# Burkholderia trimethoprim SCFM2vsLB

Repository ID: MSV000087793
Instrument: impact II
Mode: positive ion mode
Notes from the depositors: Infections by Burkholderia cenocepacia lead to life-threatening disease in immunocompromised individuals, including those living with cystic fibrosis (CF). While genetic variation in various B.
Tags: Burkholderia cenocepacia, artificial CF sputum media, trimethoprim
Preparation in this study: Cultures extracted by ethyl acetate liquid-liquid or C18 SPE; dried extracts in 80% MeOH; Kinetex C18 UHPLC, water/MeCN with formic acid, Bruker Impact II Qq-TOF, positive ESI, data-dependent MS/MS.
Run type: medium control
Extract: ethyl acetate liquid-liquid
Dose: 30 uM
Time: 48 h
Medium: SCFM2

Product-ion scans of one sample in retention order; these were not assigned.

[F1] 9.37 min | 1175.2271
'1142.1981' '100'; '1124.1896' '60'; '1084.1588' '46'; '1156.2172' '40'

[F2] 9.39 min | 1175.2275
'1142.2028' '100'; '1124.1925' '66'; '1156.2169' '53'; '1084.1545' '47'; '1116.1886' '31'

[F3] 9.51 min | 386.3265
'386.3265' '100'; '338.3057' '32'; '88.0755' '26'; '118.0859' '12'; '74.0603' '5'

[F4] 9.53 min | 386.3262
'386.3264' '100'; '338.3061' '41'; '88.0757' '30'; '74.0596' '5'

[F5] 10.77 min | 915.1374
'686.3542' '100'; '159.0920' '25'; '705.3306' '7'; '708.3345' '5'; '284.1386' '4'

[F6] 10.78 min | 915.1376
'686.3524' '100'; '159.0917' '28'; '115.0866' '20'; '705.8318' '5'; '256.1440' '3'

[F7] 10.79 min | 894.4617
'686.3535' '100'; '159.0914' '27'; '655.3392' '23'; '115.0868' '21'; '130.0650' '15'; '72.0807' '5'; '233.1658' '4'; '256.1455' '3'

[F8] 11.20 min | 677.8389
'677.8392' '100'; '120.0810' '24'; '159.0917' '24'; '70.0651' '11'; '101.0707' '5'

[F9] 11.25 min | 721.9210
'159.0915' '100'; '248.1393' '62'; '721.9199' '45'; '231.1130' '41'; '300.1707' '30'; '691.3936' '22'; '272.1760' '16'; '199.1441' '14'; '130.0652' '12'; '86.0965' '10'; '361.2233' '8'; '171.1496' '7'; '132.0805' '7'; '547.3027' '7'; '399.2390' '7'; '187.0867' '7'; '286.1557' '7'; '486.2502' '6'

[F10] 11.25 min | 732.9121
'199.1438' '100'; '159.0917' '90'; '171.1492' '89'; '72.0803' '39'; '231.1124' '37'; '248.1398' '35'; '130.0648' '16'; '298.2119' '11'; '272.1760' '10'; '258.1604' '9'; '383.2027' '5'

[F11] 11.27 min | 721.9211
'159.0915' '100'; '248.1394' '67'; '721.9207' '47'; '231.1127' '45'; '300.1705' '32'; '691.3948' '21'; '272.1754' '16'; '199.1440' '14'; '130.0649' '12'; '160.0947' '12'; '86.0962' '10'; '547.3033' '9'; '361.2237' '8'; '171.1490' '8'; '132.0805' '8'; '486.2502' '8'; '399.2396' '7'; '187.0864' '7'

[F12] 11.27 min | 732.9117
'199.1444' '100'; '159.0917' '93'; '171.1493' '87'; '231.1131' '38'; '248.1398' '30'; '72.0803' '30'; '130.0653' '18'; '298.2120' '12'; '300.1714' '12'; '272.1761' '10'; '258.1609' '8'; '383.2059' '6'; '722.4245' '5'; '484.2922' '4'

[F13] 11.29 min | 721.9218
'159.0915' '100'; '248.1392' '62'; '721.9193' '45'; '231.1129' '42'; '300.1709' '32'; '691.8954' '20'; '272.1757' '15'; '199.1440' '14'; '130.0648' '12'; '86.0962' '9'; '132.0806' '9'; '171.1493' '8'; '361.2230' '7'; '486.2506' '7'; '547.3031' '7'; '399.2383' '7'; '187.0865' '7'; '286.1551' '6'

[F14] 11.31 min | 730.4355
'159.0916' '100'; '199.1441' '88'; '231.1125' '42'; '72.0799' '39'; '721.9196' '18'; '130.0653' '15'; '298.2120' '13'

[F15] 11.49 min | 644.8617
'159.0917' '100'; '300.1709' '23'; '328.1650' '23'; '441.2502' '15'; '231.1126' '14'; '130.0649' '6'; '141.1031' '5'

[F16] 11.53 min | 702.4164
'159.0914' '100'; '248.1388' '45'; '702.4146' '41'; '231.1130' '33'; '300.1709' '17'; '671.8881' '17'; '199.1441' '13'; '130.0649' '13'; '171.1494' '10'; '272.1754' '8'; '447.2411' '6'; '361.2220' '5'

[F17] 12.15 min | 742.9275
'241.1546' '100'; '340.2231' '89'; '159.0916' '51'; '300.1704' '35'; '248.1392' '34'; '72.0802' '32'; '742.9251' '23'; '231.1126' '21'; '272.1757' '19'; '526.3022' '18'; '712.3989' '12'; '486.2484' '11'; '639.3864' '9'; '312.2282' '8'; '413.2548' '8'; '599.3316' '5'; '171.1492' '5'; '361.2227' '5'

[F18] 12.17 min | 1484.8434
'1484.8436' '100'; '639.3876' '28'; '340.2236' '24'; '526.3024' '24'; '938.5468' '16'; '825.4626' '13'; '599.3347' '11'; '1124.6293' '9'; '1237.7124' '9'; '1423.7932' '9'; '241.1547' '5'

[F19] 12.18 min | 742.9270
'241.1550' '100'; '340.2234' '86'; '159.0919' '46'; '300.1713' '40'; '248.1393' '37'; '72.0804' '30'; '231.1131' '23'; '742.9253' '22'; '526.3024' '18'; '272.1761' '18'; '486.2504' '11'; '712.4011' '10'; '639.3857' '10'; '312.2289' '9'; '413.2556' '7'; '130.0654' '6'; '599.3339' '5'; '361.2242' '5'

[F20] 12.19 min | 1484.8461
'1484.8424' '100'; '639.3863' '27'; '340.2234' '21'; '526.3021' '18'; '938.5480' '16'; '825.4669' '15'; '1124.6262' '12'; '1237.7126' '9'; '1423.7867' '8'; '248.1393' '5'

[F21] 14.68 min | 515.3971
'350.2574' '100'; '231.1431' '49'; '515.3959' '39'; '112.0280' '38'; '223.0491' '26'; '295.1940' '22'; '387.2422' '19'; '313.2061' '18'; '131.0016' '17'; '331.2155' '9'; '240.1490' '8'; '85.1010' '5'; '121.0327' '5'; '71.0852' '5'

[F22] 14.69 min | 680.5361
'353.2658' '100'; '350.2578' '57'; '515.3953' '24'; '231.1426' '9'; '387.2424' '2'; '359.2625' '1'

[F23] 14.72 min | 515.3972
'350.2575' '100'; '231.1431' '54'; '515.3951' '38'; '112.0282' '33'; '223.0492' '26'; '295.1938' '25'; '387.2419' '25'; '313.2052' '16'; '131.0014' '15'; '331.2155' '10'; '240.1491' '8'; '85.1011' '6'; '71.0858' '5'; '194.1245' '3'

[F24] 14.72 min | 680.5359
'353.2658' '100'; '350.2581' '61'; '515.3954' '23'; '354.2690' '14'; '231.1431' '11'; '387.2413' '2'; '240.1484' '1'; '313.2735' '1'; '359.2642' '1'

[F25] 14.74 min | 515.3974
'350.2578' '100'; '231.1435' '58'; '515.3957' '42'; '112.0282' '35'; '223.0494' '33'; '387.2423' '25'; '295.1949' '25'; '313.2063' '20'; '131.0019' '19'; '85.1009' '7'; '71.0848' '3'

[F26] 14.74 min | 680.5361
'353.2661' '100'; '350.2581' '55'; '515.3958' '25'; '350.7597' '24'; '231.1429' '10'; '387.2415' '2'; '359.2647' '1'; '351.7608' '1'; '240.1475' '1'

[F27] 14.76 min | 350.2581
'131.0014' '100'; '350.2558' '69'; '313.2043' '64'; '295.1949' '50'; '112.0284' '49'; '331.2149' '38'; '85.1008' '12'

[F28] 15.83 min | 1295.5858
'659.2874' '100'; '1295.5837' '42'; '660.2906' '34'; '977.9369' '14'; '1293.0814' '13'; '637.3054' '10'; '974.9432' '5'; '654.3308' '2'

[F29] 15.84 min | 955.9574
'637.3057' '100'; '581.2435' '31'; '525.1791' '3'

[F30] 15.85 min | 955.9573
'637.3061' '100'; '581.2444' '32'; '525.1819' '3'
